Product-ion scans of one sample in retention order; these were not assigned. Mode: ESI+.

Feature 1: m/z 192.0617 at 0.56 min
strong (>30%): 128.0189
medium (5-30%): 100.0241 105.0031 110.0084 146.0295 151.0349
weak (<5%): 82.0137 86.9925 118.0347

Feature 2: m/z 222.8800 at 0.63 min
strong (>30%): 164.9203
weak (<5%): 96.9216 205.0970 205.1330

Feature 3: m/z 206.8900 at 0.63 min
strong (>30%): 80.9479
medium (5-30%): 189.1029
weak (<5%): 90.9765

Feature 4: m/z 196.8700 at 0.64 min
strong (>30%): 80.9479
medium (5-30%): 128.0191 179.1179
weak (<5%): 82.9449 138.0911 161.1063 165.0652 179.0802

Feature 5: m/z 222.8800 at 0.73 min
strong (>30%): 164.9203
medium (5-30%): 181.9777 199.9884 205.0970
weak (<5%): 102.0218 161.1075 163.0868 164.0907 177.1030 205.0613 205.1343

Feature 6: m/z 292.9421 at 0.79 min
strong (>30%): 164.9202 274.8808
medium (5-30%): 80.9480 123.0797 145.1013 161.0954 166.9157 187.1110 191.1073 209.1175 229.1594 234.8715 237.1117 275.1035 275.1376
weak (<5%): 124.0750 146.1689 165.0900

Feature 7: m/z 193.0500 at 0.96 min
strong (>30%): 84.0570 147.0472
medium (5-30%): 87.0262 97.0283 143.0159 161.0265 193.0524
weak (<5%): 81.0335 99.0439 122.0599 129.0203 129.0368 136.1117 138.0913 146.0600 157.0315 175.0872

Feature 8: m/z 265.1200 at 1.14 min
strong (>30%): 265.1190
medium (5-30%): 247.1075
weak (<5%): 83.0492 93.0696 122.0709 123.0798 124.0757 144.0653 145.0691 162.0911 177.1023 179.0815 190.1225 192.1018 202.0859 203.1176 204.1025 205.0971 219.1122 220.1163 220.1345 221.1290 229.0971 230.0807 247.0679 247.1450 248.0899

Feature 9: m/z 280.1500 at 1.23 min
strong (>30%): 280.1541
weak (<5%): 95.0490 162.0910 190.0864 194.1172 216.1022 216.1382 220.1333 234.1127 234.1491 235.1067 244.0948 244.1336 262.1042 262.1448 263.1046

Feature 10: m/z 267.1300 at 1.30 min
strong (>30%): 249.1231
medium (5-30%): 120.0805 163.0862 180.1021 203.1205 208.0968 221.0934 221.1283 231.1140 249.0884 250.1048
weak (<5%): 93.0696 95.0855 112.0760 135.0912 137.0958 152.0700 175.0747 190.0854 204.0668 204.1022 205.0973 205.1334 207.0769 222.1121 223.1083 250.0694

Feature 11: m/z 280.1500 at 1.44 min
strong (>30%): 280.1540
weak (<5%): 134.0964 150.0768 162.0910 163.0865 176.1068 194.1171 206.0811 216.1015 218.1181 220.1328 234.1120 234.1478 235.1075 244.0974 244.1339 262.1042 262.1446 262.1814 263.1029

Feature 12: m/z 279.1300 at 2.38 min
strong (>30%): 279.1342
medium (5-30%): 247.1070 261.1228
weak (<5%): 105.0696 124.0756 135.0803 149.0232 163.0863 176.1064 190.1222 201.1034 215.1194 216.1031 217.0985 217.1331 218.1169 219.1131 229.0966 233.0919 233.1294 234.1120 234.1332 235.1439 243.1133 244.0959 261.0869 261.1617 262.1056

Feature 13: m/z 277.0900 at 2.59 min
strong (>30%): 126.0660
medium (5-30%): 152.0340 215.1179 259.1074 259.1434
weak (<5%): 231.1145 233.1291 242.0807 245.0914 260.0905

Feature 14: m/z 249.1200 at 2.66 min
strong (>30%): 231.1125 249.1232
medium (5-30%): 203.1184 216.0889 231.1497
weak (<5%): 188.0931 204.1015 232.0963

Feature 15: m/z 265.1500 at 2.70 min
strong (>30%): 229.0970 247.1076
medium (5-30%): 176.1068 203.1178 219.1139 229.1317 230.0807 237.1226 247.1439 248.0909
weak (<5%): 131.0853 174.0780 175.0863 192.1016 201.1038 202.0855 204.1024 220.0942 221.1281 233.1273 248.1275

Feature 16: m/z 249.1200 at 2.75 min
strong (>30%): 231.1125 249.1231
medium (5-30%): 203.1182 216.0889
weak (<5%): 188.0937 231.1498 232.0959

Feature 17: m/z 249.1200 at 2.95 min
strong (>30%): 231.1126 249.1233
medium (5-30%): 203.1175 231.0754 231.1469 232.0963
weak (<5%): 105.0696 119.0856 129.0696 131.0853 145.1006 146.0596 149.0698 150.0774 157.1010 161.0955 162.0911 175.0868 185.1071 188.0939 189.1036 203.0809 204.1016 205.0504 205.0972 205.1337 216.0885 221.1294

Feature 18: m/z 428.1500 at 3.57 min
strong (>30%): 301.1062 329.1007 329.1377 347.1114 347.1490 357.1328 365.1226 375.1059 375.1437 393.1167 393.1548 411.1194
medium (5-30%): 229.1221 241.1216 257.1161 259.0962 269.1168 273.1117 283.0956 283.1313 285.1107 287.1273 301.1425 311.1263 315.1219 319.1168 357.0952 411.1685

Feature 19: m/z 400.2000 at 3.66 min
strong (>30%): 273.1124 301.1072 301.1433 319.1179 337.1286 347.1129 347.1502 365.1239 365.1609 383.1310
medium (5-30%): 213.0909 215.1067 227.1066 229.1220 231.1008 245.1162 255.1015 257.1176 259.0962 275.1283 283.0969 283.1330 291.1227 305.1019 319.1545 323.1130 329.1019 329.1388

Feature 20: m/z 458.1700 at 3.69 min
strong (>30%): 287.1276 313.1057 313.1427 331.1173 341.1002 341.1378 349.1269 359.1112 359.1491 369.1334 377.1194 377.1667 387.0981 387.1466 395.1306 405.1165 405.1551 423.1181 423.1782 441.1323
medium (5-30%): 269.1162 271.1320 285.1110 295.1321 299.1271 315.1222 323.1268 447.3484

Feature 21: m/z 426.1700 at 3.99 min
strong (>30%): 327.1217 345.1330 363.1439 373.1277 391.1380 409.1511
medium (5-30%): 201.0902 211.1119 239.1070 241.1229 255.1371 257.1163 281.1177 283.1324 285.1113 299.1266 301.1421 309.1115 317.1375 327.1581 331.1172 345.0956 345.1702 355.1171 355.1547 373.1659 391.0993 391.1771

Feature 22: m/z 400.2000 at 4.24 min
strong (>30%): 273.1114 301.1058 301.1425 319.1166 319.1533 329.1377 337.1271 347.1111 347.1487 365.1219 365.1596 383.1324
medium (5-30%): 173.0960 227.1061 229.1217 231.1005 245.1171 255.1372 257.1163 259.1314 273.1473 275.1273 283.1319 291.1219 305.1376 329.1005 337.1637 383.1706

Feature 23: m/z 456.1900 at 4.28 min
strong (>30%): 357.1294 375.1403 403.1339 421.1478 456.1924
medium (5-30%): 241.1223 255.1383 267.1350 269.1142 283.1298 311.1239 311.1610 313.1395 315.1189 329.1346 339.1190 339.1568 343.1141 347.1456 357.1675 375.1025 385.1228 385.1695 393.1118 393.1569 403.1742 421.0997 439.1619

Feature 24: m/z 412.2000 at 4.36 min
strong (>30%): 313.1058 313.1425 331.1165 331.1535 341.1379 349.1274 359.1111 359.1489 377.1212 377.1600 395.1325 395.1705
medium (5-30%): 215.1071 225.1265 241.1212 243.1376 257.1167 267.1378 269.1530 271.1322 284.1493 285.1115 285.1475 287.1273 295.1317 303.1219 349.1651 394.1451

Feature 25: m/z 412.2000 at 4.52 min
strong (>30%): 313.1424 331.1167 331.1534 341.1379 349.1276 359.1109 359.1490 377.1211 377.1598 395.1323 395.1704 412.2050
medium (5-30%): 215.1064 229.1219 241.1217 243.1372 257.1165 267.1375 271.1315 285.1110 285.1472 287.1267 295.1321 303.1220 313.1060 315.1584 317.1380 349.1648

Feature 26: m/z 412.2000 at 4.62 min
strong (>30%): 313.1424 331.1163 331.1534 341.1379 349.1274 359.1107 359.1487 377.1211 377.1597 395.1317 395.1701
medium (5-30%): 243.1375 257.1165 267.1375 271.1322 285.1113 285.1476 289.1426 295.1315 299.1274 303.1218 303.1582 313.1056 317.1377 349.1647 359.1855 394.1429 412.1995

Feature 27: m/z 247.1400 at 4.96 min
strong (>30%): 202.1221 230.1171
medium (5-30%): 174.0910 174.1272 212.1067
weak (<5%): 131.0853 145.1001 148.1116 159.1164 173.0826 176.1066 176.1428 184.1120 187.1116 188.1063 200.0937 201.0774 201.1246 202.0849 204.1380 218.1051 229.1336

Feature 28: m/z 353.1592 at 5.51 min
strong (>30%): 93.0697 145.1011 159.1164 171.1165 187.1116 229.1223 243.1372 271.1326 289.1427 307.1523 317.1376 317.1738 318.1391 335.1482 335.1854 336.1491 353.1561
medium (5-30%): 83.0491 109.0645 119.0853 123.0800 161.0961 163.1114 201.1273 205.1216 261.1472 275.1272 299.1272

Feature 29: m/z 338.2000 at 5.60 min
strong (>30%): 265.1064 303.1574 321.1683
medium (5-30%): 159.0803 173.0959 175.1115 219.1012 221.1166 247.0957 257.1164 257.1537 275.1265 275.1624 285.1468 303.1212 320.1506 321.1324 338.1962
weak (<5%): 171.1167 191.1061 203.1059 213.1269 229.1218 231.1371 243.1370 259.1681 285.1108 320.1855

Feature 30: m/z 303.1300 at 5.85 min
strong (>30%): 257.1281 285.1221
medium (5-30%): 170.1537 215.0819 229.1002 229.1345 243.1120 243.1372 257.1533 285.1483
weak (<5%): 83.0490 105.0695 107.0853 109.0645 119.0852 133.1005 143.0847 145.1010 157.1008 159.1170 169.1006 183.1164 197.1316 211.1475 212.1064 214.1221 215.1426 245.1173

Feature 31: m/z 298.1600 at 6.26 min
strong (>30%): 263.1270 281.1375
medium (5-30%): 135.0801 151.0751 217.1220 235.1324
weak (<5%): 121.0645 179.0698 189.1269 193.1218

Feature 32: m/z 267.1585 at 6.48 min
strong (>30%): 105.0697 107.0853 109.1009 111.0439 119.0853 133.1008 145.1009 161.0959 161.1320 173.0958 189.0909 189.1270 203.1062 203.1430 209.1169 221.1172 221.1531 231.1374 249.1476 267.1561
medium (5-30%): 121.1009 147.1164 151.0753 175.1121 187.1477 191.1058 207.1365 249.1112

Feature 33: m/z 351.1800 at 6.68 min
strong (>30%): 157.1008 269.1528 287.1631 305.1737 315.1576 333.1688 333.2053 351.1772
medium (5-30%): 95.0489 95.0854 107.0855 109.0642 109.1008 119.0853 121.1008 123.0800 133.1010 145.1007 159.1167 163.1111 173.0958 203.1058 205.1219 245.1530 297.1471 315.1949 316.1606 334.1668

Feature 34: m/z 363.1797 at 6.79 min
strong (>30%): 345.1686 363.1773
medium (5-30%): 81.0699 95.0489 95.0855 105.0696 109.0646 109.1009 119.0851 123.0801 133.1009 135.0802 145.1009 147.0803 157.1008 159.1165 171.1164 187.1113 189.0906 239.1429 253.1574 257.1527 271.1687 281.1523 285.1478 299.1629 317.1738 327.1575

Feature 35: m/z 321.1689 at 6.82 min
strong (>30%): 123.0802 257.1529 261.1477 275.1634 285.1474 303.1579
medium (5-30%): 93.0697 95.0854 107.0854 109.0645 119.0854 133.1012 137.0956 145.1010 159.1165 161.0961 171.1166 173.1326 175.1115 187.1114 197.1321 201.1268 203.1067 211.1473 215.1424 221.1352 229.1585 243.1375

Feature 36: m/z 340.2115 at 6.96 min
strong (>30%): 145.1010 187.1478 249.1477 259.1690 277.1426 287.1630 305.1373 305.1737 323.1477 323.1841 340.2148
medium (5-30%): 95.0855 109.0648 119.0852 131.0853 133.1007 159.1165 161.0959 201.1268 203.1064 217.1221 231.1378 241.1584 245.1530 259.1324 269.1528 277.1781 287.1263

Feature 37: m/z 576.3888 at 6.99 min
strong (>30%): 558.3802 576.3969
medium (5-30%): 81.0696 93.0699 95.0856 109.0649 109.1012 114.0547 119.0852 119.1297 121.1011 123.0797 125.0592 135.0802 145.1016 147.1173 157.1015 163.1124 171.1162 175.1113 181.1225 199.1118 203.1071 400.9231 497.9000

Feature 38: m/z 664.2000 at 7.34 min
strong (>30%): 527.1103 528.1158 545.1204 646.1830 664.1964
medium (5-30%): 468.0981 525.1297 529.1250
weak (<5%): 78.9426 91.0537 95.0852 119.0849 136.0755 223.1734 397.4139 450.0890 486.1059 510.1098

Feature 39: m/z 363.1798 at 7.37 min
strong (>30%): 345.1690 363.1768
medium (5-30%): 81.0699 107.0854 119.0853 121.0645 121.1013 123.0804 133.1009 135.0801 145.1009 147.0803 157.1008 159.0804 159.1165 161.0959 171.1165 173.1325 183.1172 253.1583 257.1533 281.1541 299.1629 301.1772 317.1747 327.1584 328.1609 345.2069

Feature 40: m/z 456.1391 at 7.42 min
strong (>30%): 256.2055 329.2343
medium (5-30%): 229.1822 314.2105

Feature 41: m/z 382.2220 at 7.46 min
strong (>30%): 301.1789 319.1902 329.1740 347.1850 365.1961
medium (5-30%): 95.0855 107.0854 119.0855 123.0803 133.1006 171.1169 187.1114 205.1221 245.1542 259.1685 273.1839 283.1689 287.1633 291.1223 301.1435 311.1647 315.1570 319.1529 329.2108 333.1695 341.1721 347.1481 365.1578

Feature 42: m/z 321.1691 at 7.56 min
strong (>30%): 303.1577 321.1670
medium (5-30%): 81.0699 83.0492 93.0698 95.0853 105.0696 107.0854 109.0646 109.1011 119.0853 121.1011 133.1007 135.0806 137.0960 145.1009 159.1170 161.0961 173.1323 179.1063 211.1483 229.1572 243.1388 257.1527 275.1632 285.1474 285.1837 303.1941

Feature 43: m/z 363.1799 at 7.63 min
strong (>30%): 363.1773
medium (5-30%): 81.0700 93.0698 95.0490 95.0854 105.0697 109.0645 109.1010 119.0855 133.1008 135.0804 145.1008 147.1166 149.0960 157.1014 159.1174 171.1162 217.1221 249.1478 271.1683 281.1531 299.1630 317.1747 327.1580 327.1947 331.1515 345.1688 345.2064

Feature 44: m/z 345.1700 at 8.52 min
strong (>30%): 240.2319 241.2351 242.2381 345.1669
medium (5-30%): 157.1009 285.1457
weak (<5%): 81.0698 93.0698 95.0855 101.0418 107.0853 109.1010 119.0852 145.1007 161.0957 309.1845 327.1580 327.1949

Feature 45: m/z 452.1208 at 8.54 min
strong (>30%): 138.1275 452.1206
medium (5-30%): 288.2309 290.2469
weak (<5%): 95.0854 112.1119 136.1119 324.2080 399.2171 416.1443 417.2272

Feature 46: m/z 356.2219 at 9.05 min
strong (>30%): 294.2206 320.2002 338.2111 356.2240
medium (5-30%): 85.0287 95.0857 107.0857 109.1014 119.0860 121.1017 133.1013 161.1328 198.0916 246.1292 262.1603 280.1696 297.1835 302.1897 315.1569 315.1947 321.2064
weak (<5%): 105.0700 125.0597 147.1169 159.1173 289.1797 321.1698 338.1751

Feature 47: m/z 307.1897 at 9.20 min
strong (>30%): 95.0853 109.0648 109.1010 113.0958 119.0853 151.0754 155.1064 271.1683 289.1784 307.1873
medium (5-30%): 81.0697 97.0646 105.0697 107.0853 121.1009 133.1008 135.0807 145.1009 149.0961 159.1167 163.1115 205.1222 230.1617 231.1373 247.1688 261.1844 275.1056 290.1820

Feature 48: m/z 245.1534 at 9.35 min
strong (>30%): 145.1012 159.1167 227.1431 245.1515
medium (5-30%): 95.0854 105.0696 107.0853 117.0698 119.0488 119.0854 131.0854 133.1009 143.0855 157.1012 161.0959 171.1165 173.0958 175.1113 175.1485 185.0955 185.1325 187.1121 199.1112 199.1484 201.1636 203.1428 217.1586 227.1061

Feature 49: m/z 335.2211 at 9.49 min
strong (>30%): 317.2108 335.2185
medium (5-30%): 81.0701 85.0649 93.0698 95.0856 105.0697 107.0854 109.0646 109.1012 119.0857 121.1009 123.0802 133.1008 135.0800 137.0963 145.1006 147.1164 149.0959 157.1013 159.1160 161.0966 173.1322 201.1637 299.1998 303.1574 317.1740 318.1783

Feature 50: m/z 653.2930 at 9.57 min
strong (>30%): 531.2705 549.2817 653.2844
medium (5-30%): 110.0962 421.1990 635.2770
weak (<5%): 81.0698 95.0852 105.0687 107.0855 143.0854 145.8462 343.1853 465.2217 491.2441

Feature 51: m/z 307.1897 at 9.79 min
strong (>30%): 205.1223 249.1477 261.1848 289.1791 307.1879
medium (5-30%): 81.0698 93.0698 95.0855 97.0645 105.0697 107.0853 109.0645 109.1013 113.0961 119.0854 121.1010 133.1009 135.0803 145.1011 147.1165 155.1065 159.1163 161.0960 163.1116 173.1322 203.1423 231.1380 266.2088
